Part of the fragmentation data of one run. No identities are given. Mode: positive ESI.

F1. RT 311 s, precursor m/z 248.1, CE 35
strong (>30%): 247.8
weak (<5%): 229.8

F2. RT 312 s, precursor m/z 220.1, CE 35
strong (>30%): 202.8 201.9
medium (5-30%): 211.2
weak (<5%): 157.8

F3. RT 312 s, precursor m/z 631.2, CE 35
strong (>30%): 468.7

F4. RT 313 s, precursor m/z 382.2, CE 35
strong (>30%): 219.7

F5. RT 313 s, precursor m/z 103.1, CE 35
strong (>30%): 100.9

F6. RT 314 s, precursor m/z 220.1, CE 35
strong (>30%): 202.8 173.8
medium (5-30%): 185.0 191.9 208.2

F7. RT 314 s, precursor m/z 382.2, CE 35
strong (>30%): 219.7

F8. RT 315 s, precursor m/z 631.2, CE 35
strong (>30%): 468.7

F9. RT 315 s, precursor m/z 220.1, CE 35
strong (>30%): 219.7
weak (<5%): 202.0 191.8 199.2

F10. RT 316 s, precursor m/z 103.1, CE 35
strong (>30%): 102.6

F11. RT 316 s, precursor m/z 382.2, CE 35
strong (>30%): 219.8

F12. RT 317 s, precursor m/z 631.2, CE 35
strong (>30%): 468.7

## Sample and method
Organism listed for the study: Solanum lycopersicum
Mass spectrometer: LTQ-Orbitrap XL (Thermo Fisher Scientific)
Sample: dev stage: stage 1 fruit; tissue: fruit; cultivar: Micro-Tom
Title: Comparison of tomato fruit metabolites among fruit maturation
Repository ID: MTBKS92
